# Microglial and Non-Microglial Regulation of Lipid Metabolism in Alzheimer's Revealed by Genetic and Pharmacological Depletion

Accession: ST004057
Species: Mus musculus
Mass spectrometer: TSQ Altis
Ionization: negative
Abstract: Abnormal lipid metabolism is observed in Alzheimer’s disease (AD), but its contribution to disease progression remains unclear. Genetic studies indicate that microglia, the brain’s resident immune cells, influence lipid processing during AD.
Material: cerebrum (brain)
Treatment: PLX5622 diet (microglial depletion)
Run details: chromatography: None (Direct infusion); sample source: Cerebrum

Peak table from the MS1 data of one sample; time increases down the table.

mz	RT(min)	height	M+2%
932.8	0.48	5.0e3	-
723.5	0.48	4.9e3	-
936.9	0.48	4.6e3	-
547.3	0.48	4.3e3	-
961.7	0.48	3.7e3	-
736.4	0.48	3.5e3	-
655.6	0.48	3.2e3	-
847.8	0.48	3.0e3	-
997.7	0.48	2.4e3	-
716.6	0.50	8.6e3	-
772.6	0.50	7.8e3	-
953.4	0.50	7.2e3	-
807.3	0.50	5.9e3	-
525.4	0.50	5.8e3	-
780.6	0.50	5.8e3	-
658.4	0.50	5.6e3	-
743.4	0.50	5.4e3	-
595.6	0.50	5.3e3	-
609.5	0.50	4.9e3	-
813.5	0.50	4.8e3	-
617.3	0.50	4.6e3	-
691.3	0.50	4.1e3	-
673.7	0.50	4.0e3	-
877.5	0.50	3.8e3	-
775.2	0.50	3.7e3	-
578.5	0.50	3.6e3	-
864.1	0.50	3.2e3	-
616.2	0.50	3.0e3	-
654.4	0.50	2.9e3	-
700.5	0.52	7.5e3	-
748.3	0.52	7.3e3	-
794.7	0.52	7.0e3	-
942.8	0.52	6.6e3	-
990.5	0.52	6.3e3	-
682.3	0.52	6.2e3	-
791.4	0.52	6.1e3	-
706.3	0.52	5.4e3	-
803.4	0.52	5.2e3	-
823.4	0.52	4.5e3	-
912.6	0.52	4.2e3	-
506.0	0.52	4.0e3	-
821.6	0.52	4.0e3	-
533.7	0.52	3.9e3	-
964.5	0.52	3.8e3	-
866.6	0.52	3.5e3	-
680.7	0.52	2.8e3	-
695.5	0.53	6.7e3	-
899.7	0.53	5.5e3	-
666.3	0.53	5.5e3	-
751.5	0.53	5.3e3	-
757.5	0.53	5.1e3	-
732.4	0.53	4.8e3	-
644.5	0.53	4.5e3	-
565.5	0.53	4.3e3	-
587.9	0.53	4.1e3	-
991.8	0.53	3.8e3	-
694.4	0.53	3.4e3	-
674.5	0.53	3.4e3	-
653.7	0.53	2.8e3	-
698.2	0.53	2.6e3	-
615.4	0.53	2.1e3	-
978.7	0.55	1.0e4	-
890.2	0.55	9.1e3	-
762.8	0.55	6.3e3	-
625.4	0.55	5.9e3	-
914.9	0.55	5.9e3	-
770.7	0.55	5.9e3	-
859.4	0.55	5.8e3	-
717.4	0.55	5.6e3	-
759.5	0.55	5.6e3	-
579.3	0.55	5.1e3	-
789.5	0.55	4.9e3	-
914.2	0.55	4.9e3	-
619.6	0.55	4.8e3	-
785.5	0.55	4.7e3	-
596.3	0.55	3.1e3	-
903.4	0.55	3.0e3	-
584.6	0.55	2.8e3	-
986.6	0.55	2.5e3	-
548.7	0.55	1.9e3	-
865.9	0.57	8.3e3	-
951.0	0.57	6.7e3	-
919.7	0.57	6.1e3	-
952.6	0.57	5.4e3	-
798.8	0.57	5.0e3	-
599.5	0.57	4.5e3	-
689.4	0.57	4.2e3	-
603.3	0.57	4.1e3	-
930.3	0.57	3.9e3	-
822.5	0.57	2.9e3	-
719.4	0.57	2.9e3	-
983.5	0.57	2.7e3	-
993.9	0.57	2.3e3	-
919.1	0.58	5.1e3	-
802.3	0.58	4.5e3	-
531.5	0.58	4.3e3	-
521.5	0.58	3.9e3	-
795.6	0.58	3.9e3	-
550.7	0.58	3.9e3	-
876.7	0.58	2.9e3	-
681.5	0.58	2.0e3	-
678.6	0.60	9.0e3	-
594.2	0.60	7.8e3	-
993.5	0.60	7.5e3	-
530.6	0.60	6.7e3	-
627.5	0.60	6.1e3	-
575.2	0.60	4.7e3	-
559.5	0.60	4.0e3	-
514.3	0.60	3.5e3	-
923.5	0.60	3.5e3	-
667.4	0.60	3.1e3	-
931.8	0.60	2.3e3	-
804.7	0.62	8.6e3	-
781.5	0.62	6.5e3	-
838.8	0.62	6.2e3	-
753.3	0.62	5.7e3	-
971.8	0.62	5.2e3	-
589.4	0.62	4.7e3	-
515.3	0.62	4.2e3	-
551.5	0.62	4.0e3	-
786.6	0.62	3.2e3	-
689.7	0.62	2.8e3	-
879.0	0.62	2.7e3	-
734.5	0.62	2.5e3	-
512.2	0.62	2.2e3	-
569.6	0.62	2.0e3	-
715.4	0.64	8.6e3	-
815.2	0.64	8.3e3	-
662.5	0.64	7.8e3	-
826.7	0.64	7.5e3	-
880.4	0.64	6.7e3	-
980.7	0.64	6.6e3	-
954.7	0.64	5.1e3	-
792.2	0.64	4.5e3	-
523.3	0.64	4.1e3	-
729.6	0.65	8.3e3	-
578.7	0.65	7.1e3	-
501.3	0.65	6.9e3	-
693.7	0.65	5.8e3	-
557.5	0.65	5.5e3	-
783.5	0.65	4.6e3	-
533.3	0.65	4.4e3	-
918.0	0.67	6.2e3	-
563.5	0.69	5.1e3	-
750.7	0.69	5.1e3	-
652.4	0.69	4.1e3	-
965.5	0.70	1.7e4	-
587.3	0.70	7.6e3	-
643.6	0.70	4.8e3	-
